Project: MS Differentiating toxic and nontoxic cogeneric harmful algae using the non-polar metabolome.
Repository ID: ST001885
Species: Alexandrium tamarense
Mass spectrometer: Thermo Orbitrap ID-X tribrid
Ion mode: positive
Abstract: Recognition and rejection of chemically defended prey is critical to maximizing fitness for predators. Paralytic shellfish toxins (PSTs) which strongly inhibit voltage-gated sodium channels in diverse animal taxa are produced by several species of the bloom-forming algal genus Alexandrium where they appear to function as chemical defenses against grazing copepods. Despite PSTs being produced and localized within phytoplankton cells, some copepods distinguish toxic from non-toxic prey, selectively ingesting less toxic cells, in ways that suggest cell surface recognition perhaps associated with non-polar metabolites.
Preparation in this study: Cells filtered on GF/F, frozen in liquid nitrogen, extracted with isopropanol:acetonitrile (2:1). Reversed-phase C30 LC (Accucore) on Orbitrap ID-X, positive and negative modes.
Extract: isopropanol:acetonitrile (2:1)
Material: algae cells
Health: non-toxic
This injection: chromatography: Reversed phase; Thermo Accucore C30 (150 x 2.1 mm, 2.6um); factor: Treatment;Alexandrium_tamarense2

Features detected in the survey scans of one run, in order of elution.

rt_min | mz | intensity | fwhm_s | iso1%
6.87 | 758.630 | 1.9e6 | 4 | 55
6.87 | 572.561 | 1.6e6 | 3 | -
6.87 | 990.755 | 1.5e6 | 4 | 65
6.87 | 947.695 | 1.1e6 | 3 | -
6.87 | 910.749 | 1.1e6 | 8 | -
6.87 | 1309.916 | 9.6e5 | 4 | -
6.87 | 1026.776 | 9.2e5 | 6 | 67
6.87 | 1015.815 | 7.4e5 | 6 | -
6.87 | 787.644 | 6.3e5 | 10 | -
6.88 | 940.651 | 4.0e6 | 4 | -
6.88 | 1148.801 | 2.3e6 | 4 | 87
6.88 | 1851.350 | 1.3e6 | 3 | 157
6.88 | 656.583 | 1.2e6 | 4 | -
6.88 | 690.603 | 1.2e6 | 3 | 56
6.88 | 902.745 | 8.4e5 | 4 | 55
6.88 | 1054.828 | 8.0e5 | 6 | 48
6.88 | 976.739 | 7.9e5 | 3 | 60
6.89 | 553.519 | 5.0e6 | 4 | 40
6.89 | 916.739 | 4.0e6 | 3 | 71
6.89 | 860.676 | 3.8e6 | 2 | -
6.89 | 850.713 | 1.9e6 | 4 | 61
6.89 | 952.797 | 1.4e6 | 5 | 57
6.89 | 961.765 | 1.3e6 | 12 | -
6.89 | 1178.866 | 1.1e6 | 4 | 67
6.89 | 876.729 | 1.1e6 | 4 | 73
6.89 | 946.692 | 1.0e6 | 3 | -
6.89 | 1749.303 | 9.3e5 | 2 | 107
6.89 | 784.646 | 8.1e5 | 3 | -
6.89 | 297.279 | 7.4e5 | 3 | -
6.89 | 694.598 | 7.1e5 | 3 | -
6.90 | 640.624 | 5.7e6 | 3 | 47
6.90 | 939.647 | 4.1e6 | 5 | -
6.90 | 820.646 | 2.4e6 | 3 | 58
6.90 | 654.640 | 1.9e6 | 4 | 44
6.90 | 598.577 | 1.1e6 | 3 | -
6.91 | 858.719 | 2.7e6 | 9 | -
6.91 | 837.601 | 2.3e6 | 3 | 58
6.91 | 1096.802 | 1.4e6 | 3 | 52
6.91 | 1010.781 | 1.3e6 | 9 | -
6.91 | 900.766 | 1.1e6 | 6 | 76
